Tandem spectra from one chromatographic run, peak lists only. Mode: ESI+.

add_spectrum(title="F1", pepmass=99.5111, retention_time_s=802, mzs=[77.998, 78.998, 79.997, 83.995, 87.003, 88.003, 92.951, 96.010, 97.007, 97.999], intensities=[48, 33, 11, 16, 100, 97, 11, 14, 37, 22])

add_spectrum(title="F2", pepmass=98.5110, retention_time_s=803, mzs=[77.998, 78.997, 86.004, 87.003, 88.002, 89.001, 92.945, 92.999, 96.007, 97.009], intensities=[9, 42, 21, 100, 23, 23, 6, 9, 19, 42])

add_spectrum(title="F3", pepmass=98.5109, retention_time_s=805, mzs=[77.997, 81.957, 86.008, 87.004, 88.005, 88.951, 89.000, 92.999, 96.008, 97.007], intensities=[45, 17, 17, 100, 68, 10, 20, 27, 53, 26])

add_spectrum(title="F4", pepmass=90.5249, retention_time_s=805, mzs=[77.998, 82.995, 87.003, 88.004, 88.024], intensities=[33, 7, 100, 17, 9])

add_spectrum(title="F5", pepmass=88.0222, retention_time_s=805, mzs=[77.998, 83.000, 86.004], intensities=[29, 27, 100])

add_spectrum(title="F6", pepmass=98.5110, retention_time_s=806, mzs=[77.997, 79.000, 83.997, 87.003, 88.000, 90.007, 91.962, 96.008, 97.008], intensities=[23, 17, 7, 100, 21, 5, 7, 65, 24])

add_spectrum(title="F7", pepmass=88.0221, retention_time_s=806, mzs=[77.000, 77.997, 82.995, 85.013, 86.005], intensities=[18, 99, 53, 16, 100])

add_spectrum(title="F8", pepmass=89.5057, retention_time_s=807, mzs=[77.998, 82.996, 86.007, 87.003, 88.003], intensities=[29, 7, 10, 100, 6])

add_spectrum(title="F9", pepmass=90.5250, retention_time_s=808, mzs=[77.998, 82.995, 87.003, 88.003], intensities=[27, 6, 100, 10])

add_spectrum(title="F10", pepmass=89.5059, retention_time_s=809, mzs=[77.998, 82.995, 86.005, 87.003], intensities=[44, 5, 8, 100])

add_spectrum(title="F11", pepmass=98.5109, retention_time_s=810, mzs=[77.000, 77.998, 82.997, 86.004, 87.002, 87.978, 88.952, 92.999, 96.008, 97.007], intensities=[5, 49, 8, 7, 100, 5, 4, 9, 30, 14])

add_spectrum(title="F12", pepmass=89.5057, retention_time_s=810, mzs=[77.998, 82.994, 86.005, 87.003], intensities=[31, 5, 8, 100])

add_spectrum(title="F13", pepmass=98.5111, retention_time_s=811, mzs=[77.998, 82.010, 82.994, 86.007, 87.003, 88.008, 90.007, 90.946, 96.008, 97.008], intensities=[31, 9, 9, 15, 100, 14, 7, 10, 56, 42])

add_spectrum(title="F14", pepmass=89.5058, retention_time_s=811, mzs=[77.998, 82.996, 86.005, 87.003], intensities=[28, 6, 7, 100])

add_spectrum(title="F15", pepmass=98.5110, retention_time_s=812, mzs=[77.997, 81.999, 82.997, 87.003, 90.946, 96.008, 97.005], intensities=[30, 4, 9, 100, 9, 62, 12])

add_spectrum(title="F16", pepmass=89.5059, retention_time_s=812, mzs=[77.998, 82.995, 86.005, 87.003], intensities=[28, 6, 6, 100])

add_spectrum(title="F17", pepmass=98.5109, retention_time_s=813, mzs=[76.997, 77.998, 86.005, 87.003, 88.002, 90.005, 95.010, 95.979, 96.008, 97.006], intensities=[4, 53, 4, 100, 15, 5, 7, 5, 32, 12])

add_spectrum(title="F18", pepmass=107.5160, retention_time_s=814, mzs=[78.047, 78.998, 84.013, 86.004, 96.006, 97.955, 97.988], intensities=[18, 15, 19, 100, 22, 15, 14])

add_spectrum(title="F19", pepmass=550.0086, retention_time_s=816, mzs=[115.958, 133.967, 517.979, 525.996, 526.990, 527.484, 527.996, 528.982, 538.500, 539.003], intensities=[33, 18, 7, 10, 100, 25, 10, 7, 11, 8])

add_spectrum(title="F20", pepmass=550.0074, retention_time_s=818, mzs=[113.959, 115.958, 116.959, 133.968, 229.920, 526.490, 526.992, 527.493, 528.010, 538.494], intensities=[5, 26, 5, 15, 5, 6, 100, 26, 6, 9])

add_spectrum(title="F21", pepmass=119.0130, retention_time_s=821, mzs=[76.931, 90.901, 96.014, 99.007, 99.957, 102.007, 107.002, 108.014, 113.958, 119.009], intensities=[30, 17, 20, 13, 13, 15, 13, 100, 22, 15])

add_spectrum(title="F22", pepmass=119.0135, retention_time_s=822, mzs=[76.931, 97.014, 99.010, 108.014, 109.012, 112.979, 113.960, 114.020, 115.940, 119.012], intensities=[29, 19, 20, 100, 36, 23, 28, 20, 13, 46])

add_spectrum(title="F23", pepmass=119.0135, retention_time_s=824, mzs=[94.942, 98.988, 99.006, 100.076, 107.020, 108.014, 109.002, 112.978, 113.963, 119.016], intensities=[22, 13, 14, 14, 14, 100, 17, 23, 60, 12])

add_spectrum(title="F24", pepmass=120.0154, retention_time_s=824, mzs=[88.009, 89.962, 90.946, 97.010, 99.009, 107.943, 108.013, 109.013, 112.977, 113.963], intensities=[8, 12, 9, 10, 27, 8, 100, 11, 11, 24])

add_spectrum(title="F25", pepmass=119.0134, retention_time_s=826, mzs=[77.998, 85.006, 87.012, 89.962, 98.003, 99.030, 108.012, 109.003, 112.970, 113.966], intensities=[18, 22, 29, 29, 19, 21, 100, 19, 23, 37])

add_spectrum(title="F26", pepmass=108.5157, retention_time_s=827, mzs=[77.998, 82.994, 86.006, 87.003, 95.011, 96.009, 97.953, 98.014, 99.012, 99.946], intensities=[39, 7, 30, 100, 6, 20, 7, 6, 7, 14])

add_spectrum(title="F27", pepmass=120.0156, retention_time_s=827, mzs=[78.929, 97.016, 99.009, 108.013, 109.015, 111.966, 112.015, 112.978, 113.961, 118.018], intensities=[8, 6, 22, 100, 10, 13, 6, 16, 16, 11])

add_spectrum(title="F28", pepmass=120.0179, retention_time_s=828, mzs=[96.008, 97.007, 99.009, 107.947, 108.014, 111.967, 112.976, 113.962, 114.980, 117.017], intensities=[9, 7, 43, 7, 100, 23, 16, 50, 8, 15])

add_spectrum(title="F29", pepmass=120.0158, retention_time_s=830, mzs=[80.959, 87.003, 97.015, 97.952, 99.010, 108.014, 109.013, 111.969, 112.980, 113.962], intensities=[4, 6, 6, 5, 28, 100, 10, 18, 21, 40])

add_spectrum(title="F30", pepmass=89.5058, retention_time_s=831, mzs=[77.998, 82.995, 86.005, 87.003], intensities=[30, 10, 8, 100])

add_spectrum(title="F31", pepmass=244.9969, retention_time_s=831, mzs=[131.949, 149.962, 156.979, 158.973, 175.976, 176.983, 193.986, 203.969, 221.979, 222.983], intensities=[37, 46, 36, 27, 52, 33, 33, 84, 100, 42])

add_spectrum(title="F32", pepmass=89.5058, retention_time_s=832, mzs=[77.998, 82.995, 86.006, 87.003], intensities=[27, 9, 8, 100])

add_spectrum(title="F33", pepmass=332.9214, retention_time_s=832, mzs=[190.873, 204.886, 218.865, 236.870, 263.904, 268.850, 281.909, 286.869, 308.898, 309.902], intensities=[30, 37, 51, 34, 32, 31, 47, 45, 41, 100])

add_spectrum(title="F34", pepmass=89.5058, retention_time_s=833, mzs=[77.998, 82.996, 86.005, 87.003], intensities=[28, 7, 8, 100])

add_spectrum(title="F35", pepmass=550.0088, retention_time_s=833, mzs=[115.958, 133.969, 321.932, 517.991, 525.997, 526.993, 527.495, 527.995, 538.497, 538.998], intensities=[27, 10, 5, 5, 8, 100, 25, 6, 8, 6])

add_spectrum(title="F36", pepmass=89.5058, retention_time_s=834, mzs=[76.999, 77.998, 82.996, 86.006, 87.003], intensities=[4, 33, 9, 10, 100])

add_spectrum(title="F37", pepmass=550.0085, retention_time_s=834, mzs=[115.959, 133.968, 247.929, 525.990, 526.993, 527.491, 527.996, 538.494], intensities=[26, 8, 4, 9, 100, 21, 4, 8])

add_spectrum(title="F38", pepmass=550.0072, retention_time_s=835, mzs=[115.958, 133.970, 247.929, 525.995, 526.498, 526.993, 527.498, 528.000, 538.502, 539.001], intensities=[13, 6, 6, 6, 5, 100, 27, 11, 9, 5])

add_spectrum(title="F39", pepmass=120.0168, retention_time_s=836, mzs=[89.963, 99.874, 99.930, 108.014, 109.017, 111.966, 112.978, 113.962, 114.982, 118.013], intensities=[12, 10, 9, 100, 10, 31, 15, 60, 15, 11])

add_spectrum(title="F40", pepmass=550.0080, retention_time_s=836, mzs=[115.959, 116.961, 133.968, 525.994, 526.992, 527.493, 527.992, 538.495, 539.005], intensities=[18, 5, 6, 12, 100, 22, 11, 10, 4])

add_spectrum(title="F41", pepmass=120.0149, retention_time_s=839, mzs=[89.962, 97.013, 99.009, 105.012, 108.014, 110.985, 112.977, 113.962, 117.015, 120.015], intensities=[9, 9, 19, 10, 100, 11, 40, 12, 10, 9])

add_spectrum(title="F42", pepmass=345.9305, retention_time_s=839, mzs=[186.876, 250.894, 261.880, 263.899, 302.894, 304.049, 305.904, 321.926, 322.915, 339.897], intensities=[33, 38, 23, 49, 22, 24, 22, 63, 100, 23])

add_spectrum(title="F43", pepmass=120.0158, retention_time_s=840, mzs=[75.998, 96.007, 99.009, 108.015, 109.010, 111.968, 113.962, 114.019, 117.011, 118.014], intensities=[10, 10, 36, 100, 18, 27, 18, 12, 15, 12])

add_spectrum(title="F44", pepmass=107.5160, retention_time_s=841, mzs=[76.997, 86.006, 87.004], intensities=[11, 100, 66])

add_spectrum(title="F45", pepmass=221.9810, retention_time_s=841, mzs=[97.968, 141.956, 153.962, 159.965, 175.973, 175.995, 182.982, 192.999, 203.977, 213.862], intensities=[9, 100, 9, 26, 9, 10, 11, 10, 9, 11])

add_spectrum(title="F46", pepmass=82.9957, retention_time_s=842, mzs=[75.496, 76.511, 77.999, 79.018, 79.521], intensities=[40, 47, 84, 100, 43])

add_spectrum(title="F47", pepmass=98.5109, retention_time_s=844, mzs=[78.000, 82.996, 87.003, 90.004, 90.946, 95.010, 96.008], intensities=[19, 5, 100, 5, 5, 6, 21])

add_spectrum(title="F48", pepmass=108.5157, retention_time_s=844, mzs=[77.000, 77.998, 82.996, 86.005, 86.957, 87.002, 90.946, 95.011, 96.009, 99.945], intensities=[25, 30, 15, 16, 7, 100, 9, 16, 39, 11])

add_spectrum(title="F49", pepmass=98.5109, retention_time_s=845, mzs=[77.997, 82.995, 87.003, 88.004, 90.008, 90.948, 94.012, 95.012, 96.010], intensities=[22, 21, 100, 11, 8, 11, 4, 4, 27])

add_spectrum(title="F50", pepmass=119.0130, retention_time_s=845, mzs=[76.931, 96.007, 99.008, 100.009, 107.037, 108.010, 109.016, 110.984, 112.982, 116.023], intensities=[20, 12, 16, 16, 19, 100, 15, 12, 18, 13])

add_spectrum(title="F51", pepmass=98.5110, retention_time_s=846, mzs=[77.997, 82.996, 87.003, 88.003, 95.010, 96.008, 97.007], intensities=[7, 5, 100, 5, 6, 22, 7])

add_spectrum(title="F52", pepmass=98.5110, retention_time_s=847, mzs=[77.998, 82.995, 86.007, 87.003, 88.952, 90.008, 91.001, 95.131, 96.008, 96.880], intensities=[24, 13, 9, 100, 4, 5, 5, 6, 21, 6])

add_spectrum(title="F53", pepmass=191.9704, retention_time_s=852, mzs=[118.950, 132.956, 142.953, 146.972, 150.941, 150.969, 164.983, 168.945, 172.979, 191.967], intensities=[14, 100, 17, 14, 18, 15, 18, 12, 13, 79])

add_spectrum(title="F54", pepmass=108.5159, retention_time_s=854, mzs=[77.001, 77.998, 79.000, 82.993, 86.005, 87.003, 89.992, 95.009, 96.009], intensities=[13, 52, 11, 9, 68, 100, 14, 23, 15])

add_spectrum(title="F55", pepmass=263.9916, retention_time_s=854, mzs=[150.967, 157.963, 159.981, 173.974, 175.976, 193.985, 199.016, 203.968, 221.982, 223.994], intensities=[25, 20, 18, 19, 79, 33, 15, 89, 100, 18])

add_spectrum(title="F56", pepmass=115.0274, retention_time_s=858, mzs=[88.073, 90.946, 100.944, 101.023, 108.954, 115.027], intensities=[36, 91, 100, 20, 26, 24])

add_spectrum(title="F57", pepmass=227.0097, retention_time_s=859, mzs=[98.974, 113.963, 116.985, 140.002, 158.011, 161.968, 184.984, 185.987, 186.018, 204.018], intensities=[47, 21, 21, 100, 53, 16, 13, 17, 10, 10])

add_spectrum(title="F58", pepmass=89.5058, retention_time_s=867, mzs=[77.999, 82.995, 86.006, 87.003], intensities=[49, 23, 13, 100])

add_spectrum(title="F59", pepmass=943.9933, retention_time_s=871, mzs=[195.092, 429.885, 452.682, 456.729, 482.185, 561.877, 653.569, 690.758, 739.841, 943.990], intensities=[12, 9, 8, 13, 10, 9, 11, 8, 9, 100])

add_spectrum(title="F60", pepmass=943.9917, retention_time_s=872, mzs=[340.970, 407.882, 471.188, 590.679, 593.916, 662.669, 680.787, 772.221, 802.820, 943.986], intensities=[11, 11, 11, 11, 13, 12, 11, 12, 11, 100])

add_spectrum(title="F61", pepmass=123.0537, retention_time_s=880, mzs=[108.959, 109.940, 113.962, 119.015, 123.054], intensities=[4, 6, 7, 4, 100])

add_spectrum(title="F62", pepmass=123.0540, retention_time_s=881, mzs=[80.049, 82.944, 83.020, 113.959, 123.053], intensities=[11, 4, 5, 5, 100])

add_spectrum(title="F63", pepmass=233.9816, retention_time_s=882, mzs=[131.949, 132.956, 142.947, 150.966, 173.959, 174.966, 191.969, 192.976, 193.955, 209.978], intensities=[26, 33, 18, 23, 40, 18, 100, 18, 16, 17])

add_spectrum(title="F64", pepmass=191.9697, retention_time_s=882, mzs=[100.998, 120.026, 131.002, 132.957, 142.949, 149.957, 150.965, 162.967, 174.979, 191.971], intensities=[12, 16, 15, 66, 19, 16, 39, 22, 12, 100])

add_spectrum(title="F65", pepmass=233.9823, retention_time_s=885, mzs=[130.963, 132.958, 148.969, 149.959, 161.961, 173.956, 174.987, 191.971, 192.966, 209.980], intensities=[20, 35, 22, 15, 17, 37, 18, 100, 30, 30])

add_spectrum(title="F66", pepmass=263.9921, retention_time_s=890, mzs=[142.949, 148.990, 149.963, 157.967, 158.972, 175.975, 203.974, 221.977, 227.989, 257.057], intensities=[18, 16, 28, 39, 31, 100, 77, 59, 14, 20])

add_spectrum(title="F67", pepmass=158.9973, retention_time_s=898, mzs=[84.960, 98.975, 99.976, 116.970, 116.985, 126.967, 131.998, 133.962, 134.958, 141.990], intensities=[5, 100, 6, 13, 19, 7, 6, 10, 5, 5])

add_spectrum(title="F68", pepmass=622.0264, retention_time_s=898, mzs=[288.929, 289.944, 313.287, 348.838, 370.966, 475.877, 484.717, 526.507, 560.914, 622.023], intensities=[14, 14, 9, 10, 9, 12, 12, 12, 11, 100])

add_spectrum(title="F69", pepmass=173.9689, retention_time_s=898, mzs=[90.947, 100.943, 111.981, 131.950, 132.957, 142.950, 149.956, 150.970, 155.974, 168.984], intensities=[33, 20, 20, 27, 100, 51, 31, 58, 70, 19])

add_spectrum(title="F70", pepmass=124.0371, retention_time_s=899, mzs=[77.038, 78.029, 79.040, 80.048, 81.054, 84.958, 96.045, 105.045, 119.015, 124.038], intensities=[12, 27, 11, 57, 9, 33, 20, 6, 10, 100])

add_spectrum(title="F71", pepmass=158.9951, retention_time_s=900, mzs=[90.947, 97.969, 98.975, 116.976, 128.933, 132.958, 134.953, 134.991, 143.953, 150.967], intensities=[13, 15, 100, 20, 7, 9, 6, 7, 6, 7])

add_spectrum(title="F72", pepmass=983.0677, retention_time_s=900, mzs=[453.940, 565.949, 677.970, 678.982, 789.990, 790.991, 922.010, 923.010], intensities=[4, 5, 9, 4, 13, 4, 100, 26])

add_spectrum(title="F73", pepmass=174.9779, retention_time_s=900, mzs=[81.958, 90.946, 98.974, 111.982, 132.958, 142.954, 150.966, 155.974, 157.978, 173.078], intensities=[15, 36, 55, 50, 100, 54, 100, 75, 26, 19])

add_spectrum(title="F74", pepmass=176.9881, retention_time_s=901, mzs=[84.959, 98.974, 100.942, 110.979, 116.984, 128.985, 131.001, 132.968, 136.950, 150.966], intensities=[18, 100, 21, 18, 35, 24, 22, 25, 13, 23])

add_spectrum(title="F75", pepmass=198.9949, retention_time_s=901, mzs=[90.946, 98.974, 111.983, 116.984, 132.958, 142.954, 150.968, 155.971, 173.983, 175.984], intensities=[11, 59, 23, 16, 17, 14, 11, 100, 65, 12])

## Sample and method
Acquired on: maXis
Run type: blank
Title: CalTech murine model autism study
